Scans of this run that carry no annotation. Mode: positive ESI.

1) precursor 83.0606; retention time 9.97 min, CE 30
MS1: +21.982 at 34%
{56.0499, 2} {83.0606, 100}

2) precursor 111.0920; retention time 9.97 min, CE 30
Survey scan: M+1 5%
{70.0654, 22} {111.0920, 100}

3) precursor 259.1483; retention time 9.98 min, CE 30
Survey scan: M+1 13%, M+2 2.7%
{59.2030, 93} {82.9799, 95} {83.5977, 100}

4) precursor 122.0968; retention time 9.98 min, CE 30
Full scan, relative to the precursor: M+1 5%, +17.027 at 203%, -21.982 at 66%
{122.0605, 4} {122.0968, 100} {122.1240, 1}

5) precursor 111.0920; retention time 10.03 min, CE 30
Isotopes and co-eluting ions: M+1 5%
{70.0654, 23} {111.0920, 100}

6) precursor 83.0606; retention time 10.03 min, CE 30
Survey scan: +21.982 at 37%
{56.0499, 1} {83.0606, 100}

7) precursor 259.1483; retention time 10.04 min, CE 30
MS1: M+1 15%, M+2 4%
{53.9718, 64} {69.7148, 63} {85.8782, 80} {120.1939, 65} {155.5801, 64} {160.6515, 84} {202.5428, 100}

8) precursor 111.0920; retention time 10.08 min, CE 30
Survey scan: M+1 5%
{70.0654, 21} {111.0920, 100}

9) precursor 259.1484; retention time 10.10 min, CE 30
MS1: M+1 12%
{72.3011, 92} {112.7724, 82} {125.5420, 95} {192.9887, 85} {202.5513, 100} {215.0704, 99}

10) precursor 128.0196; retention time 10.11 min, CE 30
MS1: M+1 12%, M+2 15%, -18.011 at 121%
{57.9016, 40} {61.0710, 40} {118.0351, 100}

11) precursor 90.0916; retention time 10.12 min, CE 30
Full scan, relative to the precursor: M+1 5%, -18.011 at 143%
{72.0809, 100}

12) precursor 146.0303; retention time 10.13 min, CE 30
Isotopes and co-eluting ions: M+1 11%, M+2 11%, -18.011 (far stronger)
{66.3741, 99} {67.2050, 94} {74.0642, 91} {95.9618, 100} {101.4514, 88} {130.0082, 92}

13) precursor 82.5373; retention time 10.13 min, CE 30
{55.0548, 12} {56.8897, 11} {71.0294, 100} {80.0348, 13}

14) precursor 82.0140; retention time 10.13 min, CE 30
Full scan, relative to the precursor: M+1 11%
{65.2209, 100}

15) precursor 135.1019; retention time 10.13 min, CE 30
{69.3331, 100}

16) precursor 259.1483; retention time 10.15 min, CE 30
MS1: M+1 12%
{51.9180, 64} {66.0614, 60} {71.9804, 68} {95.9316, 60} {104.9528, 64} {110.9217, 63} {119.9583, 62} {183.9570, 60} {190.9379, 62} {191.9174, 76} {203.0434, 61} {247.1736, 63} {253.1969, 61} {253.9324, 100}

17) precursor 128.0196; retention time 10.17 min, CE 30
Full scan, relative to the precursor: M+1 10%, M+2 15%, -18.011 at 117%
{74.3604, 55} {74.4415, 49} {82.8673, 49} {97.7256, 50} {118.0352, 100}

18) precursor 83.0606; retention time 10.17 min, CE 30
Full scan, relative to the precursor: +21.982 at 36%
{56.0499, 1} {83.0606, 100}

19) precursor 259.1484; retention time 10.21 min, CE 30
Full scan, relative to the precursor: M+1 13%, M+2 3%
{61.6392, 63} {83.5013, 65} {102.4974, 67} {136.2252, 71} {200.6671, 67} {225.9388, 100}

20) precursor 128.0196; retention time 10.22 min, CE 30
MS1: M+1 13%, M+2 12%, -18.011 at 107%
{68.9344, 80} {92.8702, 100} {109.2086, 84} {124.4450, 87}

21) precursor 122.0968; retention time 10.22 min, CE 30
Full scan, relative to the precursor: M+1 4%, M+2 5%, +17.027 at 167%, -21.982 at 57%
{79.0546, 1} {122.0968, 100}

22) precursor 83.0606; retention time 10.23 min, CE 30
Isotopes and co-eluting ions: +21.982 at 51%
{56.0499, 1} {83.0606, 100}

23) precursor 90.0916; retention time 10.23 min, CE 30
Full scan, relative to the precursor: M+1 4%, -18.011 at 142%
{72.0812, 100}

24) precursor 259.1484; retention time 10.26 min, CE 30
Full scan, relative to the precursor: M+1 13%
{56.2650, 87} {80.5260, 85} {145.5869, 100} {171.9925, 89}

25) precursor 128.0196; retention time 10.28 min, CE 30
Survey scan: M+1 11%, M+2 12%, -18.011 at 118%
{59.0842, 91} {64.0081, 84} {82.0652, 100} {109.0250, 75}

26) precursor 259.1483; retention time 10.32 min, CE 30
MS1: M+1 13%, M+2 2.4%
{50.1310, 97} {65.7462, 94} {74.7306, 100}

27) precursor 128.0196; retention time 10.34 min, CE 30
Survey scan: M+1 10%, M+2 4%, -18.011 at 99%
{51.0359, 94} {54.2591, 93} {65.9101, 100} {95.3517, 87}

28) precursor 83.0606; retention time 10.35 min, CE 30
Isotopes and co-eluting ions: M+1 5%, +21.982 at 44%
{56.0497, 3} {83.0606, 100}

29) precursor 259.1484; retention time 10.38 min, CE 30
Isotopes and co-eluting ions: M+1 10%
{85.9270, 77} {99.0507, 84} {102.4518, 85} {134.6223, 84} {140.0438, 83} {210.4717, 100} {246.4681, 91}

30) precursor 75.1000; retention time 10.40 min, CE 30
{75.1000, 100}

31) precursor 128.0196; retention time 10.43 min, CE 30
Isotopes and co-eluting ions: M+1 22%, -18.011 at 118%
{70.0273, 54} {81.0609, 56} {86.9560, 100} {86.9646, 69}

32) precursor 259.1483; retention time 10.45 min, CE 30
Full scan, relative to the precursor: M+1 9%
{54.9500, 83} {63.8407, 84} {117.5885, 85} {128.3181, 85} {149.0255, 100} {227.8052, 85}

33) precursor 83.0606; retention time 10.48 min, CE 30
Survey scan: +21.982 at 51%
{56.0499, 1} {83.0606, 100}

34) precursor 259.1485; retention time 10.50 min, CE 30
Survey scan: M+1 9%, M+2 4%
{55.3095, 100} {77.7252, 95} {99.7409, 80} {114.6880, 90} {128.3383, 87} {139.2743, 98} {154.6034, 84}

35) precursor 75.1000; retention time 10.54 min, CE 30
{75.1000, 100}

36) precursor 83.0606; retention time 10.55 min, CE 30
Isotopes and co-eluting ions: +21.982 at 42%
{56.0500, 1} {83.0606, 100}

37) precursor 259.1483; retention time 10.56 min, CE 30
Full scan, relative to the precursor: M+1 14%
{50.1486, 100} {77.1410, 92} {145.2870, 87} {175.3680, 99} {188.1363, 81}

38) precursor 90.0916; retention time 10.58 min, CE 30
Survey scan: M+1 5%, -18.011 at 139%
{72.0812, 100} {90.0914, 84}

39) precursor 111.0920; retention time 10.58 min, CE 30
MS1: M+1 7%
{70.0654, 21} {111.0920, 100}

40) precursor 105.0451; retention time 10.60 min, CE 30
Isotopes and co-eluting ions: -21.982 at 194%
{55.2470, 92} {62.2274, 97} {64.2914, 100} {74.0661, 98} {93.7077, 93}

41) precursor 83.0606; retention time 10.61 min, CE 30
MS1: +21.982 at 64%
{79.8693, 1} {83.0606, 100}

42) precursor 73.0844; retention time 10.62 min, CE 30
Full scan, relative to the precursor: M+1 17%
{52.4581, 2} {73.0843, 100}

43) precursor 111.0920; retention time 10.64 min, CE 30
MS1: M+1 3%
{70.0654, 21} {111.0920, 100}

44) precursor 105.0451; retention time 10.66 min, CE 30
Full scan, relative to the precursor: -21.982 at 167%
{68.5728, 97} {71.6980, 97} {72.5757, 100}

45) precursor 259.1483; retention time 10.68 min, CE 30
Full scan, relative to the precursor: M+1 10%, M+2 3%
{50.9117, 67} {202.0321, 100} {215.9022, 89} {253.8830, 98}

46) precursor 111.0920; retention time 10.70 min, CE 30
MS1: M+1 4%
{70.0654, 22} {111.0920, 100}

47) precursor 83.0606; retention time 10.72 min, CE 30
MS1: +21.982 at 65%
{56.0499, 2} {83.0606, 100}

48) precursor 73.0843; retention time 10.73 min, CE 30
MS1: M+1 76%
{56.0582, 3} {73.0843, 100}

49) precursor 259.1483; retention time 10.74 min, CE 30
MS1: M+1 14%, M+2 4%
{72.0986, 92} {93.1018, 85} {235.9595, 88} {253.8809, 100}

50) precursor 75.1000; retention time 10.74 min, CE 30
{75.1000, 100}

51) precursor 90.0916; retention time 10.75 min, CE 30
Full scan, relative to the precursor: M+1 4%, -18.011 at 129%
{72.0810, 100} {90.0917, 92}

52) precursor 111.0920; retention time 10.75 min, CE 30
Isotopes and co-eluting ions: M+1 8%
{70.0654, 21} {111.0920, 100}

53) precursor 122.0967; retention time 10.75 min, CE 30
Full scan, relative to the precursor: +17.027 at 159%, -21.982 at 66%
{79.0543, 1} {122.0968, 100}

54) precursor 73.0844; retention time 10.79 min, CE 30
{51.5845, 2} {73.0844, 100}

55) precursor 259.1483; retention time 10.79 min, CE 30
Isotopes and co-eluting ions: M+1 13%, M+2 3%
{67.4330, 67} {68.5046, 60} {68.8564, 67} {78.7323, 60} {84.5541, 61} {85.8778, 60} {97.7767, 56} {101.4308, 54} {102.3796, 57} {133.3221, 72} {162.8122, 54} {200.6575, 100} {253.8816, 87}

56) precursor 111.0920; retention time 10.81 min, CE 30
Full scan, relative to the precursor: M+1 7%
{70.0654, 23} {111.0920, 100}

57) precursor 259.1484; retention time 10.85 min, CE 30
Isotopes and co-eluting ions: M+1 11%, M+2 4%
{197.8935, 63} {205.8983, 60} {215.9026, 70} {253.8822, 100}

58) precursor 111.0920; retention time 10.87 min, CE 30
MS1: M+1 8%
{70.0653, 22} {111.0919, 100}

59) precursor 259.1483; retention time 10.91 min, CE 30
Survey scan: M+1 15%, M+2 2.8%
{50.9273, 21} {197.8912, 32} {215.9009, 45} {253.8821, 100}

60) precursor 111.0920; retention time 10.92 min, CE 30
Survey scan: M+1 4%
{70.0654, 22} {111.0920, 100}

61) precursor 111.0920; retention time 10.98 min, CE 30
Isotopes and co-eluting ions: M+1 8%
{70.0654, 20} {111.0920, 100}

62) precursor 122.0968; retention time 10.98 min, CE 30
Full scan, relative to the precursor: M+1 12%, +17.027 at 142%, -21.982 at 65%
{79.0547, 1} {122.0968, 100}

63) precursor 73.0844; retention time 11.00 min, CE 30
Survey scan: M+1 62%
{73.0843, 100}

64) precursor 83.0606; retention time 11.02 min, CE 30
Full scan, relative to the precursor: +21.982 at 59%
{83.0606, 100}

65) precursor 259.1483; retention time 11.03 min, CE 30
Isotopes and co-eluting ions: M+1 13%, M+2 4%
{64.0911, 23} {202.5329, 26} {215.9026, 35} {216.4622, 26} {253.8817, 100}

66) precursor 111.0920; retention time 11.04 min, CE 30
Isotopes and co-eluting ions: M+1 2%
{70.0654, 23} {111.0920, 100}

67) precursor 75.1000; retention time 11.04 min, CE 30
{53.9195, 1} {75.0999, 100}

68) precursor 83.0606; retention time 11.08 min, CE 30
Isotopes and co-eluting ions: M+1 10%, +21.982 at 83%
{56.0499, 2} {83.0606, 100}

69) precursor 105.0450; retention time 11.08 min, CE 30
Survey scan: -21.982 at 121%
{54.3837, 93} {56.5900, 100} {71.1832, 97} {74.3386, 94}

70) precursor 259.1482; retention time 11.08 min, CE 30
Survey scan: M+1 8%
{66.3113, 19} {197.8922, 29} {215.9013, 83} {253.8808, 100}

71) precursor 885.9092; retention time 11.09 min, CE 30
{545.0624, 100}

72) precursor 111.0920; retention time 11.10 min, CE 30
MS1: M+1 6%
{70.0653, 22} {111.0920, 100}

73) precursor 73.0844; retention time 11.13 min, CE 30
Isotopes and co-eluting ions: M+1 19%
{73.0843, 100}

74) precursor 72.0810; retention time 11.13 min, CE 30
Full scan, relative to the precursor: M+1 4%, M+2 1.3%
{55.0547, 2} {72.0810, 100}

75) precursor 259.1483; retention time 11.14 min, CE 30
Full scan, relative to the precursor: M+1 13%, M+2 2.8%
{166.9101, 25} {215.9016, 48} {241.8781, 23} {253.8810, 100}

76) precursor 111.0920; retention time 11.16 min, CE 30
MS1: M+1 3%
{70.0654, 21} {111.0920, 100}

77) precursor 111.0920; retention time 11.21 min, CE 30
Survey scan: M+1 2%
{70.0654, 22} {111.0920, 100}

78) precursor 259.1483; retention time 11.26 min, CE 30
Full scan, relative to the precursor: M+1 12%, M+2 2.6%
{70.6309, 23} {91.2779, 17} {114.7805, 18} {129.2736, 19} {134.8238, 20} {156.3035, 20} {215.9031, 44} {253.8808, 100}

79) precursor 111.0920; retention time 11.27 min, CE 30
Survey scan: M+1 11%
{70.0654, 22} {111.0920, 100}

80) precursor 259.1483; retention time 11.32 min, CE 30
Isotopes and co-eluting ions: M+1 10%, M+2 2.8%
{50.1232, 20} {164.3830, 21} {197.8906, 34} {215.9016, 39} {253.8811, 100}

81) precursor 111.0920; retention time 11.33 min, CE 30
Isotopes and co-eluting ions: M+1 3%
{70.0654, 21} {111.0920, 100}

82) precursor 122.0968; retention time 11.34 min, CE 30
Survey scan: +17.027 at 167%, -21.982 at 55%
{102.0065, 1} {122.0968, 100}

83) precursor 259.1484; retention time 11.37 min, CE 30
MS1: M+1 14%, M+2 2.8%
{187.8645, 19} {197.8914, 24} {215.9031, 88} {253.8814, 100}

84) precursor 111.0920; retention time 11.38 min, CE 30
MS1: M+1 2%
{70.0654, 20} {111.0920, 100}

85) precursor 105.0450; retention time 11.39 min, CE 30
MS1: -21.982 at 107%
{54.9423, 64} {60.0827, 72} {67.0066, 67} {68.8845, 70} {70.9673, 73} {73.0403, 81} {81.0173, 72} {82.1156, 77} {85.0052, 74} {95.0491, 100} {98.0078, 76} {103.0231, 64}

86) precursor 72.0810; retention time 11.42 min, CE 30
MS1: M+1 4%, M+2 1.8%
{55.0547, 2} {72.0810, 100}

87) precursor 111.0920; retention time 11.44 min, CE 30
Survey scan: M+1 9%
{70.0654, 21} {111.0920, 100}

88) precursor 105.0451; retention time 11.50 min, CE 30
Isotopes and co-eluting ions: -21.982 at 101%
{50.5064, 99} {57.7012, 91} {66.1743, 96} {78.3057, 100}

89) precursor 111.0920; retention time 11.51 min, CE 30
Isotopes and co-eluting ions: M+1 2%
{70.0653, 21} {111.0920, 100}

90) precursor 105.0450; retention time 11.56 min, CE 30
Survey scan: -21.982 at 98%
{61.3437, 91} {74.9768, 97} {91.0995, 100}

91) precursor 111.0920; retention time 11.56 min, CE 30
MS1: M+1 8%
{70.0654, 22} {111.0920, 100}

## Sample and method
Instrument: Thermo Q Exactive Plus Orbitrap
Method: HILIC, positive mode
Run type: pooled QC
Run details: material: Jejunum
Dataset: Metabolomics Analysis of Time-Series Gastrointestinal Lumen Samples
